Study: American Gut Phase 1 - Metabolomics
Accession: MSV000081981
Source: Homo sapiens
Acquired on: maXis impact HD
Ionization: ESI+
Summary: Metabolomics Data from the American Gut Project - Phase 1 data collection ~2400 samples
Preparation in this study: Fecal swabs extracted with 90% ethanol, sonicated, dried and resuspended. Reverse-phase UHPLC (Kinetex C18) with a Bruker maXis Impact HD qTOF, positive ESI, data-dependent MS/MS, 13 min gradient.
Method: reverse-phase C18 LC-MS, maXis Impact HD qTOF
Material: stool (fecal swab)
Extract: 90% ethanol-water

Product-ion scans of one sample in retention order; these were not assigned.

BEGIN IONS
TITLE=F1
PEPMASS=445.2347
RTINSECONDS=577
443.3344 100
443.2801 37
402.2336 33
399.2410 82
364.7786 29
341.1933 44
309.1239 39
284.1547 31
224.8788 26
107.9655 29
END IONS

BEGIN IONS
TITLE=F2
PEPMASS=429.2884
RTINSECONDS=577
427.2991 100
427.1070 7
336.3237 6
275.1171 6
259.1689 6
217.1235 8
190.8975 14
135.0780 7
118.0825 6
83.0835 8
END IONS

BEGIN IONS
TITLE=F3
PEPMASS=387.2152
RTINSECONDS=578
385.2963 35
385.2615 62
385.2140 25
342.1938 27
341.2058 100
118.0897 27
90.9769 19
82.9413 20
80.9444 25
END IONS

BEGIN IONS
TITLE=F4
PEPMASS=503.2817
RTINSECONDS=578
503.2835 100
501.3919 7
501.3474 9
501.2805 6
458.2923 8
419.2508 5
217.1547 6
206.1178 9
172.0148 5
89.0600 7
END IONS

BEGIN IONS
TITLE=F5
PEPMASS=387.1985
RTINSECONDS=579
387.1993 100
385.3550 3
385.3280 3
385.2544 23
385.1761 3
341.1945 16
322.3253 3
283.1541 8
207.0237 4
167.1476 4
END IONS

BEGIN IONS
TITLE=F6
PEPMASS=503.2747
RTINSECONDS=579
501.3867 85
501.3500 100
501.2938 51
457.2794 42
324.2679 67
290.3571 40
263.2455 42
198.0862 39
191.1448 43
162.9070 65
END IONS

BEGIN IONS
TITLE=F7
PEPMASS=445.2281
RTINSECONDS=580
443.3331 100
443.2907 55
443.2298 31
400.2239 38
398.2908 35
341.1860 34
226.1240 46
182.0249 33
154.0947 42
141.0475 38
END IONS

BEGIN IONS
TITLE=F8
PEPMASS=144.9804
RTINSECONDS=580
144.9833 22
131.9609 38
123.9635 6
121.9646 100
91.9867 10
END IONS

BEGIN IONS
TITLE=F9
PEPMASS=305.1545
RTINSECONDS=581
305.1577 100
303.2419 6
303.1404 5
280.1502 3
260.2438 6
205.1040 5
203.0915 6
167.0833 4
END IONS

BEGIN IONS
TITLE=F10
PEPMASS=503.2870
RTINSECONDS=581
503.2804 100
501.5377 6
501.4406 6
501.3156 11
458.2171 6
457.2761 18
400.2448 6
369.2274 5
304.1702 5
286.8084 5
END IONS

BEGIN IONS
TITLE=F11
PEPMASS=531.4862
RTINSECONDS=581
531.4912 100
529.3323 9
366.2049 8
364.2650 6
278.0519 6
191.0681 8
190.0679 11
179.1373 6
123.1152 9
87.0392 8
END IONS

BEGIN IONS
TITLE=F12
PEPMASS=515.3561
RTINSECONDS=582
515.3522 100
513.5101 4
512.4399 5
499.4831 3
495.8213 4
469.3127 3
467.3432 4
232.0719 4
227.0847 6
133.0876 5
END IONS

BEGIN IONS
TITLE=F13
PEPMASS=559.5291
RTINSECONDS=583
556.3653 100
515.3143 49
457.2733 43
451.2894 39
429.2897 36
252.1875 49
241.1049 50
233.1727 42
222.8418 32
87.0417 61
END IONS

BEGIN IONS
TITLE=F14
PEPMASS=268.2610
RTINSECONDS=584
268.2642 100
226.2578 66
209.2263 37
172.1274 34
169.0628 46
167.1449 34
154.1375 69
147.0787 30
141.1269 29
97.0998 34
END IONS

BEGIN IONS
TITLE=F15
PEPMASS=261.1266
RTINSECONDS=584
261.1300 100
217.1098 6
206.0959 8
184.8902 6
177.0742 10
96.0790 9
90.9734 6
END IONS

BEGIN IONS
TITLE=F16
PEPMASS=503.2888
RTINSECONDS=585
503.2836 100
501.3700 17
501.3347 14
500.2503 6
336.9737 8
305.2963 7
241.0979 5
213.0093 8
165.1675 9
162.0512 7
END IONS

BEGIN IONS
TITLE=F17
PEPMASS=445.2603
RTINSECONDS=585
443.4278 11
443.3299 100
431.0835 13
400.2346 14
399.2443 32
353.2317 11
289.1196 17
203.1729 14
179.1073 13
161.0799 12
END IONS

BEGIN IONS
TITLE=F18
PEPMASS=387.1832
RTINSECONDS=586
385.3513 11
385.2904 32
385.2577 100
385.1905 16
341.1898 47
339.3582 18
335.2752 15
255.0280 11
251.2782 13
136.1206 17
END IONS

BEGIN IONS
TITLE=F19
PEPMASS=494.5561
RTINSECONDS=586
489.8061 55
454.3501 47
441.8234 41
437.2370 38
435.3902 45
337.2368 45
283.2620 78
270.3182 100
254.2466 44
114.1012 38
END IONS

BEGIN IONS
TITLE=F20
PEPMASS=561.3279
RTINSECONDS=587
561.3231 96
559.7271 6
559.5128 26
559.3822 100
522.8202 6
516.3260 6
515.3279 7
310.3113 16
282.2816 7
127.1453 6
END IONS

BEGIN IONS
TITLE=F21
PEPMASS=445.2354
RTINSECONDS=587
445.2385 100
443.3256 23
443.3022 29
400.2305 10
399.2397 20
373.3666 6
239.1441 6
184.8864 5
163.0756 6
84.0159 8
END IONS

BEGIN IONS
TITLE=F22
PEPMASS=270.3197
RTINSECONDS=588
270.3163 100
254.2484 2
227.1880 4
195.1376 3
154.0797 3
113.0953 2
95.0819 3
85.0981 2
END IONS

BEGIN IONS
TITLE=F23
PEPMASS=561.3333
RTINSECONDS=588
559.5099 15
559.4495 4
559.3849 100
515.3190 8
400.7859 4
395.2052 5
391.9098 4
310.3087 16
124.0845 10
117.0921 5
END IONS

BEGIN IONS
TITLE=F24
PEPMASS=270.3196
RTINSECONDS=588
268.2240 59
266.9861 69
220.9525 82
211.1991 85
156.0490 46
124.0892 69
99.1168 100
92.0529 95
END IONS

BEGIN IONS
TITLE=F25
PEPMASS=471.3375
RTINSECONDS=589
471.3305 100
469.3549 5
469.3074 10
468.7830 5
468.5482 7
468.4230 8
434.8531 9
330.2058 5
312.2252 5
195.1777 5
END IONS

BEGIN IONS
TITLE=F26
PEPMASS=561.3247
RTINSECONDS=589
561.3252 75
559.5162 18
559.3807 100
558.5552 6
556.0927 6
516.3187 6
515.3168 12
474.2983 6
363.1680 6
282.2819 19
END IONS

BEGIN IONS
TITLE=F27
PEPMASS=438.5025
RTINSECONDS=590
438.5049 100
436.4333 3
371.8205 3
301.2480 3
255.2296 6
227.0982 4
222.8781 4
203.1232 7
116.9914 4
98.9823 38
END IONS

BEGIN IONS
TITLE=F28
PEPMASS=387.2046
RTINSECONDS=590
385.2881 40
385.2541 100
385.2294 71
371.2514 21
349.2320 20
341.1911 56
339.3425 18
230.1966 14
189.1255 18
80.9491 17
END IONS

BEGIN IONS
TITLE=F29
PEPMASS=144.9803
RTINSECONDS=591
144.9814 37
131.9608 34
122.9672 6
121.9651 100
104.0412 2
END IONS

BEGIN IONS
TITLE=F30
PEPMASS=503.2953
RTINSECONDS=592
501.5997 29
501.4907 29
501.3759 91
501.3379 100
457.2786 22
399.2390 21
319.8368 20
318.8553 21
292.2878 19
131.0691 28
END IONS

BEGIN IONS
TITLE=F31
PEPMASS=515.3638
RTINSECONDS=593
515.3571 100
513.3704 5
512.5040 4
477.0223 4
450.3220 4
307.1097 4
290.7974 6
257.2822 5
178.0826 6
97.0949 6
END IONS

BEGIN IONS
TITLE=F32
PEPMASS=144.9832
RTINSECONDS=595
144.9813 35
131.9621 36
121.9652 100
END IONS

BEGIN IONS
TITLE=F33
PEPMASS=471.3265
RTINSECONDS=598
471.3242 100
469.4145 6
469.3206 7
468.4194 13
409.1486 6
327.3054 8
308.9546 7
270.9768 9
178.9950 6
170.0840 6
END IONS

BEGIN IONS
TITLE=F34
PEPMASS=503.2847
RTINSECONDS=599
503.2837 100
501.5017 5
501.3687 12
501.3325 11
463.0063 5
458.2794 8
457.2819 19
457.1274 5
406.3734 6
369.0667 5
END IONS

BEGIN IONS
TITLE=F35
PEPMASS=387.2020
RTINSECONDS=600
387.1977 100
385.3021 6
385.2523 35
341.1988 4
340.3390 5
316.9875 8
283.1494 16
216.9218 7
215.9405 6
182.8960 7
END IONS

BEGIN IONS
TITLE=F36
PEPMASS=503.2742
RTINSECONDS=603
503.2783 100
501.5199 6
501.3828 18
501.3272 10
457.2875 21
439.2422 7
437.1535 7
336.9965 8
194.2021 6
162.9947 9
END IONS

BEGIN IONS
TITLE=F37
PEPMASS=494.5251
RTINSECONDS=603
494.5315 100
455.3437 10
437.2196 11
427.3033 9
318.7916 17
270.2823 9
256.2639 9
243.2435 8
187.0367 12
98.9786 13
END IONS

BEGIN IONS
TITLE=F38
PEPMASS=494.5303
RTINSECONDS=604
494.5351 100
492.3260 7
465.7830 9
427.1303 8
378.2037 7
328.9319 8
231.2083 8
201.8726 6
158.9665 8
80.9482 7
END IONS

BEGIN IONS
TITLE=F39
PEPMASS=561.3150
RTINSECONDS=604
559.5164 37
559.3785 100
515.3225 25
515.2788 6
488.8325 6
450.3188 6
380.0557 6
310.3091 7
310.2776 6
282.2823 18
END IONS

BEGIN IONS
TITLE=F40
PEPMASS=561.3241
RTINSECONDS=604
561.3229 100
559.5222 7
559.3804 89
559.2231 5
532.5367 4
515.3184 8
463.1245 5
249.2212 4
143.0670 4
111.0769 4
END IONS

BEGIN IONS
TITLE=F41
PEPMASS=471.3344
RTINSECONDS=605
471.3287 100
469.4088 12
469.3186 8
468.5354 8
468.3441 7
428.2794 9
335.2170 8
111.1232 8
107.0821 6
79.0536 8
END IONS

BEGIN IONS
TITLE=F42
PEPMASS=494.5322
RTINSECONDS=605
492.5458 77
491.2073 66
489.8081 49
399.2182 62
363.7902 43
271.2785 53
265.1367 42
242.2515 100
185.8770 47
151.0095 60
END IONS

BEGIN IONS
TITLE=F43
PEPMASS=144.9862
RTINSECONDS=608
133.9599 3
131.9617 84
121.9657 100
121.9271 3
104.0462 4
END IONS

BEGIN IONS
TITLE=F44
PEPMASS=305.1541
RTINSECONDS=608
303.1418 100
236.9922 36
221.0203 38
138.9053 42
91.0516 38
END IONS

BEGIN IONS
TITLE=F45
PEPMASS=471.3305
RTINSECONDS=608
471.3284 100
469.3639 5
469.3172 5
469.2120 3
468.4377 5
468.3553 6
454.3118 4
423.3409 8
351.0109 5
158.9974 3
END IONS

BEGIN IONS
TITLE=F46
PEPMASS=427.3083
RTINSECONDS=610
427.3044 100
425.1996 8
342.9958 9
259.8820 7
258.8879 8
246.2218 8
190.8996 7
149.0926 7
133.0978 7
90.9682 8
END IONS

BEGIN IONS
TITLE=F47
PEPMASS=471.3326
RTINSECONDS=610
471.3316 100
469.3053 17
468.4059 8
428.0143 8
427.3181 9
363.2691 6
308.2956 7
304.9770 8
235.1579 7
121.0932 6
END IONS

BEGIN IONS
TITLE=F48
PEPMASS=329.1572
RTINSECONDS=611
329.1585 100
327.2796 8
267.0993 9
266.9493 8
255.1769 7
235.8970 8
229.1018 7
190.8957 9
127.1150 9
90.9770 31
END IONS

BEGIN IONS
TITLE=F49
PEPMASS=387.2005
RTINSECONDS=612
387.1999 100
385.3495 10
385.2561 29
385.2188 5
371.2227 5
341.1863 13
318.9932 5
307.1804 5
227.1564 7
216.9240 7
END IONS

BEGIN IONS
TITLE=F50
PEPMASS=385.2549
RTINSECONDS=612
385.2559 100
383.2804 65
341.1927 20
339.8438 11
277.9958 13
217.9488 8
217.0889 9
193.0099 9
148.9335 10
88.0480 17
END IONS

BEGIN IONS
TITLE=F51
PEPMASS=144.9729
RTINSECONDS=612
133.9667 4
131.9610 42
123.9680 5
122.9717 2
121.9647 100
121.9335 2
END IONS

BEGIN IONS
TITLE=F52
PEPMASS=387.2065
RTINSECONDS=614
385.2967 35
385.2592 100
341.1952 90
329.1799 29
245.0702 19
238.1117 27
212.8751 32
191.0264 26
END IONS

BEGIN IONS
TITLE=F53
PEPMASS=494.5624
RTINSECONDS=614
494.5664 100
492.5395 8
492.3300 6
489.8282 6
453.8026 11
447.2023 5
341.2220 6
315.1624 6
270.3106 7
175.1278 5
END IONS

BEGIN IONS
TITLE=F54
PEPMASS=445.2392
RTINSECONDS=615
445.2377 100
443.3055 18
443.2525 4
417.2367 4
399.2296 13
342.1855 3
307.0238 3
130.9673 5
107.9659 4
106.9660 3
END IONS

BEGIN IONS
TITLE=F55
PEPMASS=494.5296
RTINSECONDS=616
494.5314 100
489.8022 14
458.9975 11
453.3340 12
451.7975 10
437.1915 11
318.7901 12
91.9792 10
87.0426 20
82.9453 11
END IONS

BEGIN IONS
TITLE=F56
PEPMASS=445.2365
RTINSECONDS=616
445.2396 100
443.3271 10
443.2924 18
427.2693 4
399.2383 13
341.1941 5
306.2715 4
302.9586 4
283.1520 7
140.9737 4
END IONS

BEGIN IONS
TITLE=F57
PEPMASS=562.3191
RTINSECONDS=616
560.3848 49
559.5240 21
559.3815 100
516.3223 8
515.3107 16
457.2812 19
282.2870 8
235.1287 7
207.0845 8
147.1208 7
END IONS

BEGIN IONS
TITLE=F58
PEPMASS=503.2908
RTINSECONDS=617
503.2833 100
501.3437 19
500.3959 6
457.2869 17
437.1972 8
399.2344 6
315.1649 6
144.0651 7
90.9831 9
87.0418 7
END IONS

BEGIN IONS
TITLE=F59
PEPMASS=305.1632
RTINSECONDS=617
303.3194 100
303.2313 54
303.1315 88
247.0563 85
156.0625 76
80.9351 41
END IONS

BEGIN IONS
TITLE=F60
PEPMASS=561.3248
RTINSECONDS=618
561.3250 95
559.5204 13
559.3823 100
536.3721 4
516.3266 5
515.3254 14
385.2142 4
365.1913 4
225.1340 4
140.0692 5
END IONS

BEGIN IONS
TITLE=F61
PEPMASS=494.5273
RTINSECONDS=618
494.5291 100
492.5406 15
457.3497 10
437.2009 10
426.7741 9
360.2117 13
318.7778 10
290.8021 9
285.8145 8
91.9722 8
END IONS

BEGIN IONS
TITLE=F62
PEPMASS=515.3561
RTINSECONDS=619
515.3573 100
512.5250 9
512.3701 7
469.3085 6
380.8538 9
302.9834 5
283.2787 6
260.1331 6
226.9301 6
84.0429 7
END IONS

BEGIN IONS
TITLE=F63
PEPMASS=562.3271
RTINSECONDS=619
562.3274 53
560.5233 19
560.3826 50
559.5152 49
559.3846 100
559.2841 11
515.3213 21
469.3044 7
311.3029 7
292.2251 8
END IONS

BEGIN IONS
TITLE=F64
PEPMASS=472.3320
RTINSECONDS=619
472.3364 100
470.7410 21
469.4344 19
469.4072 15
469.3527 19
469.3094 11
460.3112 18
445.7984 12
432.9664 22
87.0413 15
END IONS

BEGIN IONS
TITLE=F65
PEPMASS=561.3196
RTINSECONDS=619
561.3244 83
559.5203 27
559.4744 5
559.3816 100
559.3263 9
515.3173 12
505.3342 4
469.4750 4
282.2797 11
155.0586 5
END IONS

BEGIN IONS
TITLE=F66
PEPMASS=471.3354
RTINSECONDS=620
469.4345 30
469.3192 42
468.5420 58
468.4182 100
468.3484 34
467.2640 41
428.9777 25
423.3237 45
281.0914 21
260.9558 23
END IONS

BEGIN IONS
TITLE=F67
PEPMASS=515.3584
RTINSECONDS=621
515.3537 100
513.3873 5
513.3351 9
512.5228 4
471.2962 5
470.3179 6
469.9784 5
294.6791 4
161.0160 4
101.0696 5
END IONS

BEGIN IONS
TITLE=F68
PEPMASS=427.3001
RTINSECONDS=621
427.3041 100
388.0188 7
386.9771 11
359.0918 7
336.2369 7
259.1296 7
247.0887 5
167.0752 9
106.9622 6
90.9760 15
END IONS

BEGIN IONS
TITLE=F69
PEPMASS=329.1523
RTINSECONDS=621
329.1562 100
327.1339 7
284.1564 13
253.9180 8
247.0896 7
240.2734 5
226.1787 6
161.0176 6
158.9627 5
80.9495 9
END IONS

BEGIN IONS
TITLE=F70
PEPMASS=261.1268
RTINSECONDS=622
261.1294 100
236.8763 6
191.9739 4
90.9752 11
END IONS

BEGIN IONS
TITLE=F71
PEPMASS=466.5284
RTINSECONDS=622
466.5340 100
464.2153 8
423.9462 9
421.3552 10
331.1397 8
263.2720 9
177.1040 8
123.1160 9
117.9560 7
90.9728 13
END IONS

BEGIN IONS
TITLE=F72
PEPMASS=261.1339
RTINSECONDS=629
261.1309 100
245.1568 5
170.0918 5
90.9750 5
END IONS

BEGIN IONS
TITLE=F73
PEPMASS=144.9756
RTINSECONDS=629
133.9559 3
131.9606 39
123.9671 3
121.9657 100
119.9718 2
118.9622 2
103.9533 2
END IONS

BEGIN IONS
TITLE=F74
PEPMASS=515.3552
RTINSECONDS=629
515.3523 100
513.3488 4
513.2941 4
512.3864 5
441.2961 5
348.9915 4
291.2175 4
193.0496 4
140.9736 5
87.0447 4
END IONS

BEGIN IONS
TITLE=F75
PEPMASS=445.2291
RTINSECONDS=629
443.3389 42
443.2973 100
443.2467 35
443.0296 24
400.2771 25
400.2397 78
399.2414 75
389.3076 25
372.1983 25
321.2057 23
END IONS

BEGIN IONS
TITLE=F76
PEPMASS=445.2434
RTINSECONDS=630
445.2391 100
443.3315 37
443.2592 5
443.2123 6
399.2372 21
332.0708 8
314.9417 5
272.9805 7
253.1796 7
187.0388 8
END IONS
